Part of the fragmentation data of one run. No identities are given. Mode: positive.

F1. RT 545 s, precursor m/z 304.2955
strong (>30%): 212.238 287.163 192.140 91.055 196.111 154.071 276.170 134.098 287.139 230.091 272.133 203.093 215.144 286.213

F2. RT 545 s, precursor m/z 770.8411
strong (>30%): 219.173 158.963 226.951
medium (5-30%): 294.940 418.935 465.298 514.370 607.413 373.218 99.131 430.914 467.323 663.402 121.111

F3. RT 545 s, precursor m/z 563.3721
strong (>30%): 563.376 158.963
medium (5-30%): 561.394 519.360 561.327 560.513 523.397 114.095 552.310 363.177 257.213 526.361 196.114 317.168

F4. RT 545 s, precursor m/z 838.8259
strong (>30%): 226.951
medium (5-30%): 158.964 294.954 430.911 362.924 106.000 591.396 150.129 166.217 813.555 813.865 493.235 284.273 328.166

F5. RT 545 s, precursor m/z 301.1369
strong (>30%): 184.108 198.129 212.235 185.120 158.090 299.211 91.051 242.153 255.193 238.158 252.140 227.127 255.155 226.159

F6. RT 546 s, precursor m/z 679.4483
strong (>30%): 495.263 551.333 439.199 135.002 677.448 607.393 676.462 496.276 623.385 309.285 327.074 213.195 548.464 176.093

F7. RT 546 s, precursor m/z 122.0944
strong (>30%): 107.073 106.063 108.075 122.095
medium (5-30%): 94.065 61.907 106.084 107.099 93.050 104.048

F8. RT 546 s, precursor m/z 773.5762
strong (>30%): 773.586 219.177 226.951 305.182 158.963 771.515 240.959 691.469 143.123
medium (5-30%): 413.275 211.985 163.112 454.279 108.079

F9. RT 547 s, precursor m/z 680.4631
strong (>30%): 439.203 383.140 495.265 607.382 677.445 664.447 552.326 551.321 440.206 663.440 511.255 625.390 680.461 249.920

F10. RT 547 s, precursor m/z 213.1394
strong (>30%): 183.091 171.102 130.092 172.114 213.137 79.032 169.069 129.050 143.075 121.032 184.152 170.086 184.109 156.065

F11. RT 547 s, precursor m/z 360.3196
strong (>30%): 343.226 150.092 301.145 233.172 324.140 302.151 186.126 226.938 313.137 118.061 314.162 217.004 194.098 197.096

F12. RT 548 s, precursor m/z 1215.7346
strong (>30%): 1215.743 226.954
medium (5-30%): 1213.729 594.842 341.168 460.716 158.962 268.961 690.794 359.103 469.943 625.853 973.735 1104.198

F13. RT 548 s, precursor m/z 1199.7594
strong (>30%): 590.849 219.174 631.608 190.914 620.904 537.433 537.396 184.985 900.337 749.673 923.586 91.858 1032.521 129.985

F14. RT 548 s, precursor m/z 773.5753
strong (>30%): 219.175 226.951 772.035 108.078
medium (5-30%): 509.329 235.106 156.017 262.178 133.941 247.103 556.791 172.114 220.173 242.922

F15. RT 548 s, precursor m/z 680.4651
strong (>30%): 439.201 551.307 608.393 495.260 383.136 400.241 95.087 678.465 678.954 343.160 511.251 133.099 158.097 175.125

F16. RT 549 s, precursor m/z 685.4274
strong (>30%): 685.435
medium (5-30%): 683.430 158.963 645.511 135.107 238.149 455.361 209.140 590.365 132.047 308.883 293.181 322.930 327.071

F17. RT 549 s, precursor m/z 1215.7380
strong (>30%): 1215.753
medium (5-30%): 1213.813 980.124 685.421 402.802 686.433 551.884 362.915 860.942 536.787 429.079 566.902 879.779 1100.590

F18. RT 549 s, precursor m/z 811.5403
strong (>30%): 470.085 165.090 266.840 306.889 388.828 262.833 808.531 358.892 383.161 425.048 451.932 362.919 302.147 809.548

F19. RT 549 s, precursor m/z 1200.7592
strong (>30%): 730.296 304.984 608.503 537.309 922.612 1068.699 674.744 427.349 390.226 894.553 226.960 469.257 460.955 904.798

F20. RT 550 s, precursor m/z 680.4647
strong (>30%): 439.194 495.274 680.472 677.420 495.236 607.389 551.329 327.085 340.362 665.470 395.145 226.947 396.154 678.495

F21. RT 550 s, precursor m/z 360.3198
strong (>30%): 149.019 230.146 257.999 102.096 195.134 226.138 329.169 186.118 216.960 199.147 226.950 211.959 236.172 143.865

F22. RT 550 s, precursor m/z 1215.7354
strong (>30%): 1215.752
medium (5-30%): 430.915 442.939 320.873 438.864 819.366 1053.980 315.158 511.373 229.967 259.170 1036.573 158.964 708.372

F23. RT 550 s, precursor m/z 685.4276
strong (>30%): 685.429
medium (5-30%): 425.331 538.389 184.896 360.020 391.793 297.264 238.048 573.703 191.145 462.786 158.962 268.824 366.782

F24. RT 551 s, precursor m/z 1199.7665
strong (>30%): 1199.780
medium (5-30%): 328.140 220.174 158.962 792.212 407.240 977.727 768.709 583.729 926.570 440.930 899.566 308.753 535.782

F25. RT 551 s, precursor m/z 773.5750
strong (>30%): 773.580 219.175 220.173
medium (5-30%): 311.255 182.083 303.162 664.412 163.110 423.236 226.949 177.133 357.197 380.753 456.283

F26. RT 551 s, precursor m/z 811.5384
strong (>30%): 809.549 809.867 129.988 755.439 150.119 284.884 403.237 187.141 701.565 608.473 430.895 193.112 237.146 268.797

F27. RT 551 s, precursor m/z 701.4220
strong (>30%): 701.423 645.373 226.950 64.973 698.963 324.204 227.136 318.147 286.731 355.172 378.167 158.961 641.405 699.487

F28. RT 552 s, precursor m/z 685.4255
strong (>30%): 470.763 489.661 680.697 206.906 347.851 270.811 140.113 524.828 157.105 178.093 399.214 476.776 237.039 139.071

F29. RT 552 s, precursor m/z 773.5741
strong (>30%): 219.173 773.580
medium (5-30%): 333.022 220.175 158.959 288.835 509.367 173.150 203.130 399.227 100.901 675.363 179.005 227.004

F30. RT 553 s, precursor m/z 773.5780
strong (>30%): 219.173 203.144
medium (5-30%): 455.289 214.977 738.608 226.951 145.054 398.129 141.985 219.861 113.070 378.806 731.522 274.169

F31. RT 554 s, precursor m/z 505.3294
strong (>30%): 505.334 184.895 220.120 213.035 337.798 150.984 133.104
medium (5-30%): 344.802 231.070 199.094 466.368 349.259 467.387 261.119

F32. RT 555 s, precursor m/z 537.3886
strong (>30%): 537.385 189.166 404.789 414.704 286.738 313.204 162.131 202.079 506.245 250.084 468.770 177.106 217.835 306.850

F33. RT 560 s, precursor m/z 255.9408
strong (>30%): 158.930 140.915 146.929 112.921 242.150 183.103 115.970 152.062 171.100 224.143 228.927 204.932 108.947 170.941

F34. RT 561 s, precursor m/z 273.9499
strong (>30%): 158.925 84.959 240.968 148.936
medium (5-30%): 94.076 204.890 220.150 185.115 183.095 200.884 112.921 232.919 186.917 198.126

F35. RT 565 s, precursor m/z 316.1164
strong (>30%): 127.883 214.933 206.863 181.928 186.904 174.899 246.037 158.891 245.148 127.059 262.823 224.945 155.925 245.899

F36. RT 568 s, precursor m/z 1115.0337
strong (>30%): 194.033 196.029
medium (5-30%): 204.034 197.038 95.033 202.025 149.009 965.844 288.909 178.016 216.922 176.022 192.018 195.028

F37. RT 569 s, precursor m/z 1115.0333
strong (>30%): 194.034 196.030
medium (5-30%): 192.018 148.985 158.047 928.624 1042.899 921.986 176.027 861.180 117.096 195.045 801.566 154.096

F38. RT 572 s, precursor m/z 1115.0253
strong (>30%): 194.033
medium (5-30%): 196.036 192.010 197.038 45.981 919.494 195.037 930.287 194.079 845.499 984.996 775.700 213.998 1053.798

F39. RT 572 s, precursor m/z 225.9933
strong (>30%): 145.939 116.973 158.994 105.932 138.968 118.938 111.942 95.083 163.941 184.965 186.107 200.853 173.079 136.952

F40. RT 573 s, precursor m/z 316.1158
strong (>30%): 260.060 316.117 123.080 202.113 216.992 167.035 119.082 224.874 145.043 108.049 192.905 232.043 211.885 232.913

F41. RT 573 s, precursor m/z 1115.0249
strong (>30%): 194.035 196.034
medium (5-30%): 199.099 195.037 197.031 192.014 150.989 197.077 535.865 767.732 113.939 204.016 1010.224 132.036

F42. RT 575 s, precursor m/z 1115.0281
strong (>30%): 194.034 196.031
medium (5-30%): 933.453 204.011 199.094 195.043 151.013 190.159 61.032 176.028 192.027 178.024 128.169 853.133

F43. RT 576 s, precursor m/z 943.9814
strong (>30%): 943.988 501.714 721.003 453.244 795.773 805.686 810.529 703.173 921.981 692.625 808.242
medium (5-30%): 695.614 774.093 613.836

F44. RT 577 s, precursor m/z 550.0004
strong (>30%): 115.959 133.971 181.938 427.883 487.171 477.276 256.970 389.793 341.786 395.350
medium (5-30%): 420.839 367.773 256.275 359.341

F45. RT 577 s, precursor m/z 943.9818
strong (>30%): 943.986 699.899 551.201 671.284 761.957 107.083 284.219 741.575 753.848 922.007 790.845
medium (5-30%): 749.275 777.108 538.402

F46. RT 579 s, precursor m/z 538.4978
strong (>30%): 454.932 248.977 344.370 504.272 269.980 404.249 440.316 486.275 533.739 359.307 206.941 308.882 149.963 243.204

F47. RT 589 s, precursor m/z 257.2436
strong (>30%): 183.911 168.925 167.915 213.916 89.058 138.965 143.991
medium (5-30%): 167.856 198.931 160.910

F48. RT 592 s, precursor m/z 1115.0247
strong (>30%): 194.032 196.031 204.030 86.946 944.010 192.018 108.057 197.049 154.091 425.856 202.014
medium (5-30%): 144.999 173.076 195.036

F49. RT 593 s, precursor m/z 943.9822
strong (>30%): 943.990 179.821 668.877 574.704 873.478 921.995 732.733 677.631 736.720 803.941 468.291 635.966 657.702 676.689

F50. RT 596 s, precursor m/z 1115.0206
strong (>30%): 194.034 196.029
medium (5-30%): 204.010 136.080 857.597 934.188 195.035 161.028 114.083 584.825 193.024 785.787 880.551 198.115

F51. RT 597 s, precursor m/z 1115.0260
strong (>30%): 194.035 196.031
medium (5-30%): 199.085 152.986 195.039 869.072 969.193 166.004 171.188 192.016 537.968 328.901 214.000 1039.900

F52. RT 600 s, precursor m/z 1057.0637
strong (>30%): 943.992 136.080 362.009 114.109 388.807 622.118 945.115 833.635 715.231 843.567 233.153 650.032 944.974 803.726

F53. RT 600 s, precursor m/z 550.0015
strong (>30%): 115.962 171.032 341.248 395.991 387.145 404.452 468.717 141.186 368.877 168.979 298.917 117.959 361.055 386.961

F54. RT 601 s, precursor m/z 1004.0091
strong (>30%): 943.969 714.677 770.435 784.810 424.412 923.008 964.314 814.318 411.299 851.028 922.004 856.541 724.239
medium (5-30%): 724.019

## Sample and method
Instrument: maXis
Study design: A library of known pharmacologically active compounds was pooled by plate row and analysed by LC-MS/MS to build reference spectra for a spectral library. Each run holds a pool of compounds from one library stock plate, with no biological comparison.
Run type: standard
Dose: 10 µM
Extract: methanol
Title: NIH Pharmacologically Active Library
